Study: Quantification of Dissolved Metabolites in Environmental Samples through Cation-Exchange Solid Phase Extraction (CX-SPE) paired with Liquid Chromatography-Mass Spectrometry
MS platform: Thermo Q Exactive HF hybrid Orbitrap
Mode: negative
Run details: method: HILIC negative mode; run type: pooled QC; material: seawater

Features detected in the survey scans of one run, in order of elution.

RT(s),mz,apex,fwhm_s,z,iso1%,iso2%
49,115.029,1.2e5,7,-,-,-
49,201.089,1.0e5,7,-,-,-
49,147.031,9.9e4,6,-,-,-
49,117.045,9.3e4,7,-,-,-
49,189.089,8.2e4,16,-,-,-
49,200.057,8.1e4,23,-,-,-
49,197.083,7.2e4,29,-,-,-
49,205.073,7.0e4,6,-,-,-
49,170.072,5.9e4,24,-,-,-
49,129.045,5.3e4,7,-,-,-
49,134.046,5.3e4,44,-,-,-
49,164.057,4.8e4,30,-,-,-
49,214.109,4.8e4,31,-,-,-
49,239.093,4.4e4,22,-,-,-
50,189.078,2.7e5,24,-,-,-
50,108.056,2.6e5,7,-,-,-
50,93.008,2.6e5,21,-,-,-
50,149.046,2.5e5,24,-,-,-
50,89.013,2.5e5,7,-,-,-
50,119.061,2.3e5,7,-,-,-
50,134.072,2.0e5,6,-,-,-
50,161.083,2.0e5,7,-,-,-
50,190.073,2.0e5,24,-,-,-
50,161.046,1.9e5,24,-,-,-
50,184.062,1.9e5,7,-,-,-
50,156.056,1.8e5,4,-,-,-
50,160.062,1.8e5,6,-,-,-
50,160.051,1.8e5,5,-,-,-
50,200.094,1.8e5,7,-,-,-
50,225.089,1.7e5,6,-,-,-
50,210.079,1.7e5,7,-,-,-
50,173.046,1.7e5,7,-,-,-
50,135.056,1.7e5,7,-,-,-
50,174.078,1.7e5,7,-,-,-
50,183.067,1.7e5,7,-,-,-
50,146.035,1.5e5,4,-,-,-
50,228.089,1.4e5,5,-,-,-
50,201.078,1.4e5,25,-,-,-
50,148.062,1.4e5,18,-,-,-
50,191.094,1.3e5,17,-,-,-
50,188.094,1.2e5,7,-,-,-
50,204.089,1.2e5,5,-,-,-
50,142.040,1.2e5,6,-,-,-
50,165.078,1.2e5,25,-,-,-
50,196.064,1.2e5,34,-,-,-
50,174.067,1.1e5,7,-,-,-
50,188.057,1.1e5,6,-,-,-
50,203.094,1.0e5,8,-,-,-
50,227.105,9.9e4,7,-,-,-
50,224.093,9.5e4,32,-,-,-
50,237.090,9.0e4,23,-,-,-
50,149.083,9.0e4,4,-,-,-
50,230.105,8.7e4,6,-,-,-
50,122.071,8.0e4,25,-,-,-
50,135.030,8.0e4,6,-,-,-
50,137.046,7.9e4,4,-,-,-
50,76.003,6.5e4,14,-,-,-
50,229.084,6.3e4,17,-,-,-
50,172.051,6.1e4,7,-,-,-
50,241.085,6.1e4,27,-,-,-
50,137.071,6.0e4,14,-,-,-
50,226.074,4.9e4,22,-,-,-
50,108.032,3.5e4,13,-,-,-
50,198.954,3.5e4,22,-,-,-
50,176.046,3.4e4,7,-,-,-
51,355.099,1.6e5,126,-,-,-
51,167.053,1.4e5,22,-,-,-
51,183.004,4.2e4,26,-,-,-
51,382.207,4.1e4,47,-,-,-
51,273.077,3.6e4,25,-,-,-
52,221.154,5.7e4,25,-,-,-
52,215.083,3.6e4,7,-,-,-
53,240.101,4.4e4,12,-,-,-
53,249.089,4.0e4,6,-,-,-
53,231.100,4.0e4,25,-,-,-
53,93.018,3.7e4,22,-,-,-
53,148.087,3.5e4,8,-,-,-
53,97.028,3.3e4,7,-,-,-
54,167.836,3.5e4,20,-,-,-
55,91.039,4.9e4,41,-,-,-
56,61.001,2.2e5,4,-,-,-
56,76.987,9.1e4,13,-,-,-
56,66.017,4.8e4,5,-,-,-
56,151.051,4.2e4,18,-,-,-
57,151.062,1.3e5,18,-,-,-
57,98.035,8.9e4,11,-,-,-
57,178.073,7.6e4,12,-,-,-
57,119.036,5.2e4,15,-,-,-
57,152.082,4.3e4,24,-,-,-
57,215.068,3.9e4,22,-,-,-
57,172.142,3.7e4,10,-,-,-
58,395.091,3.6e4,6,-,-,-
58,317.140,3.5e4,21,-,-,-
58,190.062,3.4e4,7,-,-,-
59,184.109,8.3e4,75,-,-,-
59,100.960,5.6e4,55,-,-,-
59,632.258,4.3e4,47,-,-,-
60,61.017,2.0e5,7,-,-,-
60,239.105,9.8e4,11,-,-,-
60,242.105,6.3e4,10,-,-,-
